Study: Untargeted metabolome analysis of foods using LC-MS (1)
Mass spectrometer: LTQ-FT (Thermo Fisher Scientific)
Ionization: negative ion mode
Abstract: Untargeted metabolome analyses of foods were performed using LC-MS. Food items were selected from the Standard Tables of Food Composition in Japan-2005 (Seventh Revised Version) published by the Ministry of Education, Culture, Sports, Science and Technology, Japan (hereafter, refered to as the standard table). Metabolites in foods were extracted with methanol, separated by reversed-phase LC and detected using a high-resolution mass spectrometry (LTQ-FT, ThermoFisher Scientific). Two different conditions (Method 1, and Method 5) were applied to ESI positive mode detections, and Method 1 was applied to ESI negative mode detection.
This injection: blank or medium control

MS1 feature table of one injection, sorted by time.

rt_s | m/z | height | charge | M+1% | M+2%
6185 | 797.509 | 8.1e2 | - | - | -
6187 | 502.236 | 1.2e3 | - | - | -
6187 | 751.559 | 9.7e2 | - | - | -
6190 | 635.288 | 1.8e3 | - | - | -
6190 | 507.204 | 1.4e3 | - | - | -
6190 | 647.342 | 1.4e3 | - | - | -
6190 | 851.516 | 1.3e3 | - | - | -
6190 | 725.515 | 1.2e3 | - | - | -
6190 | 496.345 | 1.0e3 | - | - | -
6190 | 523.217 | 1.0e3 | - | - | -
6190 | 255.197 | 1.0e3 | - | - | -
6190 | 521.237 | 8.7e2 | - | - | -
6193 | 313.239 | 1.9e3 | - | - | -
6193 | 469.229 | 1.3e3 | - | - | -
6193 | 715.537 | 1.2e3 | - | - | -
6193 | 464.277 | 1.1e3 | - | - | -
6193 | 571.363 | 1.1e3 | - | - | -
6193 | 681.481 | 9.7e2 | - | - | -
6193 | 501.202 | 9.4e2 | - | - | -
6193 | 435.261 | 9.3e2 | - | - | -
6193 | 517.244 | 8.4e2 | - | - | -
6193 | 465.271 | 8.0e2 | - | - | -
6195 | 576.326 | 2.0e3 | - | - | -
6195 | 518.266 | 2.0e3 | - | - | -
6195 | 353.216 | 1.7e3 | - | - | -
6195 | 389.255 | 1.7e3 | - | - | -
6195 | 424.969 | 1.1e3 | - | - | -
6195 | 521.095 | 1.0e3 | - | - | -
6195 | 825.524 | 9.8e2 | - | - | -
6195 | 709.477 | 8.7e2 | - | - | -
6198 | 442.267 | 1.8e3 | - | - | -
6198 | 779.535 | 1.6e3 | - | - | -
6198 | 422.798 | 1.1e3 | - | - | -
6198 | 787.517 | 1.0e3 | - | - | -
6198 | 521.259 | 1.0e3 | - | - | -
6198 | 408.287 | 9.9e2 | - | - | -
6198 | 279.164 | 9.0e2 | - | - | -
6200 | 504.211 | 9.4e2 | - | - | -
6200 | 806.515 | 7.4e2 | - | - | -
6200 | 707.515 | 7.3e2 | - | - | -
6203 | 472.259 | 1.3e3 | - | - | -
6203 | 464.275 | 1.3e3 | - | - | -
6203 | 514.242 | 1.1e3 | - | - | -
6203 | 509.280 | 1.1e3 | - | - | -
6203 | 752.567 | 1.0e3 | - | - | -
6203 | 459.370 | 9.9e2 | - | - | -
6203 | 749.429 | 9.1e2 | - | - | -
6206 | 409.270 | 1.6e3 | - | - | -
6206 | 566.346 | 1.3e3 | - | - | -
6206 | 689.580 | 1.2e3 | - | - | -
6206 | 660.309 | 1.1e3 | - | - | -
6206 | 533.389 | 8.6e2 | - | - | -
6208 | 613.835 | 2.2e3 | - | - | -
6208 | 843.533 | 1.7e3 | - | - | -
6208 | 766.560 | 1.3e3 | - | - | -
6208 | 563.544 | 1.2e3 | - | - | -
6208 | 477.326 | 1.1e3 | - | - | -
6208 | 443.251 | 7.7e2 | - | - | -
6208 | 413.250 | 6.4e2 | - | - | -
6211 | 780.521 | 1.4e3 | - | - | -
6211 | 483.274 | 1.1e3 | - | - | -
6211 | 579.225 | 9.3e2 | - | - | -
6211 | 345.229 | 9.0e2 | - | - | -
6211 | 445.233 | 9.0e2 | - | - | -
6211 | 702.562 | 8.6e2 | - | - | -
6211 | 468.237 | 8.3e2 | - | - | -
6213 | 472.277 | 1.4e3 | - | - | -
6213 | 534.128 | 1.3e3 | - | - | -
6213 | 579.243 | 9.4e2 | - | - | -
6213 | 689.587 | 8.1e2 | - | - | -
6216 | 471.265 | 1.9e3 | - | - | -
6216 | 747.546 | 1.3e3 | - | - | -
6216 | 528.304 | 1.3e3 | - | - | -
6216 | 502.226 | 1.2e3 | - | - | -
6216 | 439.266 | 7.6e2 | - | - | -
6219 | 724.521 | 1.2e3 | - | - | -
6221 | 557.310 | 1.2e3 | - | - | -
6221 | 690.521 | 1.1e3 | - | - | -
6221 | 406.290 | 1.0e3 | - | - | -
6221 | 576.318 | 9.9e2 | - | - | -
6221 | 427.211 | 9.4e2 | - | - | -
6221 | 504.214 | 9.0e2 | - | - | -
6221 | 614.045 | 8.4e2 | - | - | -
6221 | 539.272 | 6.7e2 | - | - | -
6224 | 613.815 | 2.0e3 | - | - | -
6224 | 471.292 | 1.5e3 | - | - | -
6224 | 460.366 | 1.1e3 | - | - | -
6224 | 789.189 | 1.1e3 | - | - | -
6224 | 734.552 | 1.1e3 | - | - | -
6224 | 281.249 | 1.0e3 | - | - | -
6224 | 619.274 | 8.1e2 | - | - | -
6224 | 631.273 | 7.6e2 | - | - | -
6224 | 482.211 | 7.4e2 | - | - | -
6227 | 690.548 | 1.8e3 | - | - | -
6227 | 449.313 | 1.5e3 | - | - | -
6227 | 470.243 | 1.3e3 | - | - | -
6227 | 424.954 | 1.3e3 | - | - | -
6227 | 394.596 | 1.2e3 | - | - | -
6227 | 502.213 | 9.4e2 | - | - | -
6227 | 449.382 | 9.1e2 | - | - | -
